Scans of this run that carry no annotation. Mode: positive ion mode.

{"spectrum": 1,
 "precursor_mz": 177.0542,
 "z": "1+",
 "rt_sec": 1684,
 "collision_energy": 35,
 "mz": [144.961],
 "height": [100]}

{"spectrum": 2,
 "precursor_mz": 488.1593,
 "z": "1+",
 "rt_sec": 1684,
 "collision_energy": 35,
 "mz": [179.082, 230.958, 248.853, 258.949, 276.965, 303.205, 308.133, 312.024, 320.907, 341.189, 371.107, 388.978, 406.423, 407.106, 424.308, 424.968, 442.119, 469.311],
 "height": [5, 55, 27, 5, 59, 8, 8, 7, 11, 10, 5, 46, 20, 62, 15, 100, 6, 6]}

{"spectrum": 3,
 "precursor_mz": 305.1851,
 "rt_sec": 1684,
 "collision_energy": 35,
 "mz": [234.062],
 "height": [100]}

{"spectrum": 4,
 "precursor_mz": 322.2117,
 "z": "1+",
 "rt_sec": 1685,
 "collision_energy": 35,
 "mz": [234.181, 235.151, 236.222, 251.229, 252.145, 253.148, 268.182, 306.203, 307.258],
 "height": [10, 30, 7, 10, 26, 6, 100, 92, 24]}

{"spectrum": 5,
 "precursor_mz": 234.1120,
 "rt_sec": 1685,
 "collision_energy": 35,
 "mz": [176.981],
 "height": [100]}

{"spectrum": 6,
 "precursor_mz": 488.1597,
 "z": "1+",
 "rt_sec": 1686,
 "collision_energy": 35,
 "mz": [213.096, 230.975, 249.062, 258.991, 276.977, 302.826, 308.188, 320.828, 341.140, 389.210, 406.125, 407.034, 424.306, 424.967, 452.990],
 "height": [5, 56, 20, 6, 64, 12, 4, 6, 7, 33, 12, 90, 27, 100, 5]}

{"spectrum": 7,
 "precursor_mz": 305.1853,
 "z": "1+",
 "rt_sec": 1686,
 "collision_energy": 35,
 "mz": [155.121, 234.102],
 "height": [4, 100]}

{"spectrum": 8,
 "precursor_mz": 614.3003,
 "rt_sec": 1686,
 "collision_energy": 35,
 "mz": [352.077, 377.869, 385.193, 432.081, 437.236, 451.117, 452.172, 466.685, 480.079, 496.062, 498.426, 547.523, 570.414, 576.044, 578.836, 587.936, 595.456, 596.405],
 "height": [24, 18, 15, 28, 27, 24, 38, 26, 18, 36, 61, 26, 23, 20, 33, 38, 100, 29]}

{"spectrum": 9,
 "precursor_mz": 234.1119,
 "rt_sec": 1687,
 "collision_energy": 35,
 "mz": [177.000],
 "height": [100]}

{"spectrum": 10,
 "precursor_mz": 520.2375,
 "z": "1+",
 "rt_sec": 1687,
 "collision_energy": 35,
 "mz": [165.974, 167.083, 299.263, 344.346, 402.987, 446.138, 461.162, 503.040],
 "height": [100, 62, 4, 8, 6, 6, 5, 5]}

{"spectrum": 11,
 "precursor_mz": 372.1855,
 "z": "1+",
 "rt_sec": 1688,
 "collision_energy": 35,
 "mz": [114.922, 193.030, 222.800, 258.079, 258.844, 294.914, 354.070, 354.921],
 "height": [7, 6, 23, 5, 24, 100, 14, 42]}

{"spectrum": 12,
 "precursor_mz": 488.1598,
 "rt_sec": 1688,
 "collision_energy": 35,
 "mz": [231.014, 248.979, 259.030, 260.730, 277.064, 285.074, 302.992, 321.043, 370.913, 389.177, 406.252, 407.053, 424.095, 424.869, 452.899],
 "height": [47, 21, 6, 7, 55, 5, 15, 10, 5, 33, 15, 84, 7, 100, 7]}

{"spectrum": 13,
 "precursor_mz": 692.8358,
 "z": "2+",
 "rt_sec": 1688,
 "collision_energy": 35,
 "mz": [449.228, 456.731, 501.563, 527.381, 530.401, 537.445, 563.319, 574.193, 576.676, 581.317, 595.526, 624.388, 648.071, 649.567, 655.007, 674.489, 675.162, 676.061],
 "height": [28, 84, 28, 100, 48, 27, 29, 48, 41, 30, 47, 34, 46, 32, 29, 91, 39, 41]}

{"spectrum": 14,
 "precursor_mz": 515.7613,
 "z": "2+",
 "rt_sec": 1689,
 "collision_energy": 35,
 "mz": [308.315, 322.341, 339.355, 369.042, 386.283, 387.135, 397.520, 401.248, 411.432, 441.546, 479.876, 486.686, 496.341, 498.427, 505.041, 702.050, 716.923, 738.413],
 "height": [20, 48, 14, 33, 23, 55, 14, 27, 22, 17, 16, 22, 15, 100, 23, 14, 18, 14]}

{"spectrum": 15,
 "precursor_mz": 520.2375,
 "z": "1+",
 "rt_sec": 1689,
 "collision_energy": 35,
 "mz": [166.016, 167.180, 298.092, 502.404, 503.251],
 "height": [100, 45, 5, 7, 8]}

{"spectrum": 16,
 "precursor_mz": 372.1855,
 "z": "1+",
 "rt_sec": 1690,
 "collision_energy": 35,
 "mz": [114.901, 162.900, 193.032, 222.989, 258.003, 258.894, 295.031, 354.228, 354.869],
 "height": [8, 5, 6, 28, 6, 28, 100, 20, 50]}

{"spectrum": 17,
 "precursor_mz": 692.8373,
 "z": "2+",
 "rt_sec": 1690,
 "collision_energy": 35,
 "mz": [308.037, 357.997, 407.163, 416.483, 424.975, 452.753, 465.213, 517.346, 523.517, 530.433, 546.218, 556.478, 562.996, 594.251, 612.328, 640.318, 674.590, 913.873],
 "height": [100, 52, 78, 98, 59, 71, 89, 92, 71, 54, 54, 100, 82, 60, 95, 83, 79, 86]}

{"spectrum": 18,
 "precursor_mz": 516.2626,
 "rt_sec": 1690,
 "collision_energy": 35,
 "mz": [166.167, 253.159, 308.233, 322.364, 323.170, 339.179, 351.258, 369.112, 387.315, 398.276, 401.328, 423.807, 425.294, 462.714, 472.326, 496.054, 498.068, 504.443],
 "height": [20, 25, 52, 63, 18, 21, 25, 31, 24, 19, 52, 18, 20, 22, 24, 25, 100, 63]}

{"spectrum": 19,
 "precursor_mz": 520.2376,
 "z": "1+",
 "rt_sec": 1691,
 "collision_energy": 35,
 "mz": [166.116, 167.058, 502.903],
 "height": [100, 42, 7]}

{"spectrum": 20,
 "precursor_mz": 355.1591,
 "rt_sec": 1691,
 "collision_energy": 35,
 "mz": [184.115, 190.103, 223.253, 226.196, 237.130, 267.117, 268.151, 283.131, 284.953, 304.791, 309.032, 311.871, 313.912, 319.147, 320.172, 336.355, 337.230, 338.199],
 "height": [33, 15, 12, 37, 14, 54, 11, 17, 11, 21, 25, 13, 35, 24, 19, 49, 100, 19]}

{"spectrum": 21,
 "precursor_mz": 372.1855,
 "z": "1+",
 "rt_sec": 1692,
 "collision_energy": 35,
 "mz": [114.927, 192.971, 222.857, 257.987, 258.909, 294.951, 354.123, 354.838],
 "height": [6, 5, 23, 4, 21, 100, 11, 42]}

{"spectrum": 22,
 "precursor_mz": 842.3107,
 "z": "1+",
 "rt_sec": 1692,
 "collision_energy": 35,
 "mz": [322.343, 447.323, 473.547, 544.256, 551.249, 577.631, 613.195, 619.374, 620.488, 666.322, 679.399, 680.466, 696.358, 709.563, 710.488, 711.260, 713.375, 820.364],
 "height": [11, 16, 14, 10, 39, 30, 59, 15, 25, 10, 13, 55, 14, 100, 16, 25, 10, 20]}

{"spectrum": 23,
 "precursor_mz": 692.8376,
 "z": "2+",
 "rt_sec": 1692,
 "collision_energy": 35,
 "mz": [368.311, 372.438, 465.043, 480.953, 491.179, 526.978, 530.163, 558.536, 559.392, 563.192, 566.640, 588.308, 595.502, 611.926, 674.226, 675.321, 684.326, 1154.562],
 "height": [24, 26, 26, 33, 23, 36, 25, 21, 49, 22, 27, 42, 56, 100, 27, 45, 32, 35]}

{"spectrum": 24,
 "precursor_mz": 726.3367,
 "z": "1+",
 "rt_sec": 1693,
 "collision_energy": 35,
 "mz": [278.257, 321.237, 323.282, 374.254, 488.580, 506.651, 512.324, 515.966, 546.122, 551.189, 566.132, 581.717, 593.945, 595.379, 596.421, 599.881, 638.529, 710.421],
 "height": [11, 6, 6, 100, 21, 20, 11, 8, 10, 66, 12, 8, 5, 12, 25, 7, 23, 6]}

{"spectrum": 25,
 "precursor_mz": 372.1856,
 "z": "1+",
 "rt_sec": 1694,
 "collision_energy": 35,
 "mz": [114.926, 192.993, 222.786, 258.860, 294.905, 296.131, 354.732, 355.966],
 "height": [6, 5, 17, 18, 79, 11, 100, 7]}

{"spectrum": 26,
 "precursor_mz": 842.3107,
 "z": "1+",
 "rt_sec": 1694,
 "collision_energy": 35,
 "mz": [319.155, 367.399, 393.455, 447.977, 472.509, 613.420, 614.219, 615.075, 620.056, 679.883, 695.048, 695.662, 709.487, 710.507, 713.699, 745.273, 799.598, 824.633],
 "height": [20, 31, 20, 52, 21, 90, 31, 98, 55, 82, 37, 27, 64, 100, 14, 20, 84, 14]}

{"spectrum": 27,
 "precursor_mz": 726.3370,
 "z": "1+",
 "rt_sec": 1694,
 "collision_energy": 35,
 "mz": [374.291, 551.246, 596.536, 710.436, 715.445],
 "height": [16, 100, 8, 5, 7]}

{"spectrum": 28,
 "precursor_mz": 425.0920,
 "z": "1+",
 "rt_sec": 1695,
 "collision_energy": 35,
 "mz": [127.015, 213.166, 231.038, 248.923, 260.988, 262.054, 262.910, 292.301, 295.123, 302.924, 310.331, 378.279, 378.889, 379.718, 388.422, 389.107, 406.976, 415.773],
 "height": [5, 19, 26, 16, 69, 15, 7, 5, 4, 21, 7, 33, 97, 36, 9, 29, 100, 7]}

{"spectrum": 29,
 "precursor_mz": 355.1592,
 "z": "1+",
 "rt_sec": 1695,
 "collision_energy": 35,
 "mz": [184.024, 190.203, 211.898, 226.204, 234.161, 267.020, 283.076, 284.993, 297.206, 304.323, 308.253, 309.259, 322.939, 325.162, 326.387, 336.333, 337.264, 338.165],
 "height": [20, 24, 10, 13, 7, 52, 12, 19, 8, 8, 11, 15, 9, 8, 22, 24, 100, 19]}

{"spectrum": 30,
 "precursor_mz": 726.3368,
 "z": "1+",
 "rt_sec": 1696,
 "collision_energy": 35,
 "mz": [372.233, 432.362, 444.362, 486.444, 498.473, 521.765, 563.433, 578.145, 589.906, 594.599, 597.494],
 "height": [24, 17, 32, 22, 100, 31, 15, 9, 7, 39, 17]}

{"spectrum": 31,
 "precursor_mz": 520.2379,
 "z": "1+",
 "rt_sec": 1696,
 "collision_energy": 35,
 "mz": [166.035, 298.140],
 "height": [100, 9]}

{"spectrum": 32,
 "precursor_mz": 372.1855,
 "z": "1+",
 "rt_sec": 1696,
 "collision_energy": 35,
 "mz": [115.031, 193.056, 210.211, 222.933, 239.840, 258.806, 295.058, 296.144, 327.311, 353.981, 354.900, 356.006, 363.964],
 "height": [7, 4, 8, 21, 5, 24, 92, 14, 4, 16, 100, 11, 5]}

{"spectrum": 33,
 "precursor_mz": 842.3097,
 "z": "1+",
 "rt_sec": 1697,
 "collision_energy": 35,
 "mz": [408.182, 523.281, 551.216, 576.077, 577.334, 578.449, 613.441, 614.507, 658.446, 678.210, 679.170, 680.272, 709.484, 710.755, 712.323, 713.427, 797.645, 805.951],
 "height": [15, 21, 33, 11, 69, 21, 100, 47, 16, 9, 67, 94, 31, 34, 9, 47, 36, 14]}

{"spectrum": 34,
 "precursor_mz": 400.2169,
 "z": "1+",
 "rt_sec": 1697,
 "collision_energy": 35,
 "mz": [193.095, 222.990, 238.086, 258.844, 295.130, 337.063, 354.255, 363.868, 364.899, 379.760, 380.375, 382.297],
 "height": [7, 6, 8, 13, 41, 6, 11, 6, 6, 11, 4, 100]}

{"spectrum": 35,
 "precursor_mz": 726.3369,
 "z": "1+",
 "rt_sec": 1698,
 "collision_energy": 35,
 "mz": [318.156, 401.480, 451.374, 498.674, 522.369, 555.379, 579.564, 594.646, 597.352, 682.568, 690.341, 708.503],
 "height": [12, 27, 48, 58, 60, 24, 24, 48, 48, 100, 22, 71]}

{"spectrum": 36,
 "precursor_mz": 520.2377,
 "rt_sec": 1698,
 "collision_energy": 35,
 "mz": [166.012, 298.275],
 "height": [100, 6]}

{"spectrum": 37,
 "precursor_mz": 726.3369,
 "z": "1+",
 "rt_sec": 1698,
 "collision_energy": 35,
 "mz": [271.184, 337.252, 409.015, 431.287, 432.525, 468.435, 485.272, 499.533, 577.148, 589.110, 595.203, 618.593, 619.469, 624.437, 636.919, 642.294, 661.390, 709.249],
 "height": [36, 24, 47, 65, 39, 24, 27, 30, 20, 35, 30, 26, 57, 100, 29, 30, 23, 82]}

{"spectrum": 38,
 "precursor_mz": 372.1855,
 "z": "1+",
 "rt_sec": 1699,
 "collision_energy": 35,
 "mz": [115.104, 123.131, 150.099, 192.916, 222.744, 226.269, 258.715, 278.273, 282.893, 295.217, 296.166, 306.138, 323.742, 326.975, 338.158, 344.397, 355.272, 356.036],
 "height": [10, 10, 10, 10, 12, 11, 16, 20, 18, 25, 34, 23, 23, 21, 10, 20, 100, 19]}

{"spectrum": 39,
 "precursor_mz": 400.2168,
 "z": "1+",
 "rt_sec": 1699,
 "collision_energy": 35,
 "mz": [177.958, 220.158, 222.878, 258.861, 295.063, 354.265, 356.264, 367.744, 380.199, 382.315, 383.309, 385.463, 391.199],
 "height": [8, 5, 9, 9, 17, 14, 6, 6, 7, 100, 11, 4, 4]}

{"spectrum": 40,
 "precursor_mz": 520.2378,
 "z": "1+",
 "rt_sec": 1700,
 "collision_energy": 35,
 "mz": [166.013, 298.105],
 "height": [100, 6]}

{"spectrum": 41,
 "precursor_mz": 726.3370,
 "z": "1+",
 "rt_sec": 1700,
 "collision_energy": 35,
 "mz": [388.341, 432.247, 443.257, 486.308, 498.518, 525.951, 527.380, 536.646, 563.221, 594.254, 611.397, 666.003, 680.973, 682.538, 707.586, 708.447, 709.378],
 "height": [9, 54, 24, 11, 100, 35, 45, 45, 7, 47, 36, 77, 17, 16, 51, 78, 27]}

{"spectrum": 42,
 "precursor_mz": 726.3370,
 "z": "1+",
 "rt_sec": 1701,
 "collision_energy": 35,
 "mz": [302.025, 392.938, 498.379, 535.054, 542.515, 562.189, 565.393, 595.564, 597.189, 598.162, 609.367, 626.719, 646.269, 682.494, 683.457, 692.237, 707.833, 709.038],
 "height": [24, 15, 37, 19, 20, 45, 20, 45, 16, 19, 25, 20, 45, 28, 19, 17, 30, 100]}

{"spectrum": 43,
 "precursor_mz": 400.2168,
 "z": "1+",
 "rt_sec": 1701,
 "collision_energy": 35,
 "mz": [258.781, 295.077, 334.341, 337.109, 354.167, 364.102, 365.038, 382.239],
 "height": [6, 12, 5, 4, 10, 5, 7, 100]}

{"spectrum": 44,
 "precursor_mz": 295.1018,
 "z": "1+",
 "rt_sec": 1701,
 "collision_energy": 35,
 "mz": [96.974, 114.987, 119.924, 126.993, 132.946, 145.041, 147.949, 161.013, 166.107, 169.182, 174.984, 205.061, 216.904, 223.061, 241.002, 249.034, 258.973, 276.965],
 "height": [35, 83, 11, 12, 30, 45, 11, 7, 9, 14, 19, 14, 5, 5, 27, 29, 100, 90]}

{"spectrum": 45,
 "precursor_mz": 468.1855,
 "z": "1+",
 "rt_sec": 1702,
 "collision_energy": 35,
 "mz": [166.081],
 "height": [100]}

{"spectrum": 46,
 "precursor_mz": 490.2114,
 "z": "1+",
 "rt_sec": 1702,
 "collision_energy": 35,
 "mz": [163.029, 179.072, 293.090, 296.868, 320.813, 325.243, 338.954, 343.303, 361.246, 372.213, 408.182, 415.229, 425.204, 426.095, 454.175, 471.142, 472.262, 472.908],
 "height": [10, 11, 18, 14, 41, 41, 50, 13, 36, 10, 11, 17, 9, 20, 11, 10, 56, 100]}

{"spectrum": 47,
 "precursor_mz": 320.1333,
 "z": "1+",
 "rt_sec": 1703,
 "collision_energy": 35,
 "mz": [108.965, 141.020, 179.994, 202.092, 261.073, 267.082, 302.294, 303.075],
 "height": [14, 100, 7, 5, 7, 24, 25, 54]}

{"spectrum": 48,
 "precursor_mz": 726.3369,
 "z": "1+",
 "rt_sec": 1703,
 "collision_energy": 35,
 "mz": [240.094, 372.109, 392.663, 485.007, 498.601, 499.465, 504.139, 510.412, 515.693, 549.766, 562.330, 565.373, 589.122, 595.411, 598.591, 608.279, 681.069, 695.410],
 "height": [7, 7, 12, 28, 29, 23, 6, 11, 24, 70, 60, 22, 7, 75, 18, 10, 25, 100]}

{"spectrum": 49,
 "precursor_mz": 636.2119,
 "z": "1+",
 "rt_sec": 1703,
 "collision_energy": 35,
 "mz": [276.980, 335.043, 361.296, 364.345, 393.057, 414.043, 502.367, 504.140, 506.690, 581.700, 595.565, 603.725, 612.212, 617.428, 618.454, 619.568, 623.688, 624.329],
 "height": [20, 20, 21, 19, 25, 24, 21, 21, 43, 41, 25, 21, 66, 100, 81, 34, 61, 36]}

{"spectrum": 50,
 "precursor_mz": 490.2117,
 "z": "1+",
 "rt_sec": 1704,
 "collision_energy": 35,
 "mz": [166.114, 179.111, 293.121, 307.727, 320.915, 325.239, 338.971, 343.307, 361.161, 408.825, 415.262, 426.001, 426.951, 436.140, 443.333, 454.355, 472.218, 472.884],
 "height": [6, 5, 14, 7, 35, 25, 32, 14, 20, 6, 7, 10, 6, 6, 5, 7, 59, 100]}

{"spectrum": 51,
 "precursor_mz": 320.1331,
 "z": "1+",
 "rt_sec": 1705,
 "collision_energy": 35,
 "mz": [108.915, 141.005, 180.045, 202.029, 266.969, 274.006, 302.201, 303.045],
 "height": [16, 100, 5, 5, 29, 5, 29, 53]}

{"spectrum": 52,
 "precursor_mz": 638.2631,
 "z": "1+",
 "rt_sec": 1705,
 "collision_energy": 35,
 "mz": [293.073, 310.783, 320.891, 338.946, 373.226, 440.242, 441.981, 462.090, 472.491, 473.179, 491.509, 504.335, 505.315, 519.910, 601.705, 619.265, 620.274, 621.332],
 "height": [47, 14, 88, 100, 16, 15, 23, 20, 38, 19, 17, 25, 17, 25, 21, 20, 23, 13]}

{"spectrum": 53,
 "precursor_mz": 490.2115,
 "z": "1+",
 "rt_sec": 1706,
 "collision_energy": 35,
 "mz": [166.008, 293.164, 296.953, 321.161, 325.196, 339.107, 343.241, 361.093, 372.130, 415.273, 425.994, 454.181, 471.976, 472.815],
 "height": [6, 8, 8, 12, 13, 26, 5, 11, 5, 8, 4, 6, 19, 100]}

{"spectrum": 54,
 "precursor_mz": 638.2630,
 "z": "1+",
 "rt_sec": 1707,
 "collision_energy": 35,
 "mz": [273.057, 293.066, 296.082, 296.931, 310.819, 320.891, 338.844, 385.140, 461.296, 462.216, 472.930, 481.125, 504.280, 509.394, 572.555, 599.093, 620.346, 625.472],
 "height": [13, 61, 16, 33, 21, 68, 100, 11, 32, 20, 55, 22, 80, 27, 14, 15, 46, 13]}

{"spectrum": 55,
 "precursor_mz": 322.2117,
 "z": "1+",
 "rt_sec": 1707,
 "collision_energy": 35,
 "mz": [234.120, 251.159, 305.225],
 "height": [42, 36, 100]}

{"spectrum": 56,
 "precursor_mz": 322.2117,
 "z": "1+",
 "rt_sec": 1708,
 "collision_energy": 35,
 "mz": [234.117, 251.117, 305.212],
 "height": [45, 39, 100]}

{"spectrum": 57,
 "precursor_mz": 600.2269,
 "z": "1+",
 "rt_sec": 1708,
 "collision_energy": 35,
 "mz": [277.047, 358.058, 377.999, 382.152, 393.040, 411.115, 421.293, 437.425, 467.955, 481.234, 482.016, 517.174, 519.082, 551.425, 564.099, 565.276, 581.434, 583.514],
 "height": [35, 30, 36, 47, 44, 44, 30, 81, 45, 77, 35, 100, 31, 89, 71, 33, 35, 65]}

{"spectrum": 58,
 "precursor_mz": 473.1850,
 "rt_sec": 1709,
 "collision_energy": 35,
 "mz": [181.995, 289.270, 308.131, 311.148, 321.264, 325.173, 341.147, 344.210, 355.139, 362.131, 373.027, 388.304, 392.159, 405.746, 440.942, 454.702, 455.314, 463.189],
 "height": [38, 13, 17, 100, 7, 7, 11, 16, 60, 11, 11, 6, 12, 6, 11, 15, 16, 6]}

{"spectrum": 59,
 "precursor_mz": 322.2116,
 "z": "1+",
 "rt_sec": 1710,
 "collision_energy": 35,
 "mz": [234.121, 251.191, 305.264],
 "height": [50, 39, 100]}

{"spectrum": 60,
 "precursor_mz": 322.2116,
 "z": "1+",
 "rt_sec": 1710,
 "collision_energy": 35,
 "mz": [234.159, 235.154, 251.157, 252.218, 305.251, 306.206],
 "height": [45, 17, 43, 15, 100, 47]}

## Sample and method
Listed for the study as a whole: Petroselinum crispum, blank sample
MS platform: LTQ-FT (Thermo Fisher Scientific)
Run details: treatment: cultivation shelf grown; tissue: root; cultivar: Paramount
Title: LC-MS analysis of parsley
Repository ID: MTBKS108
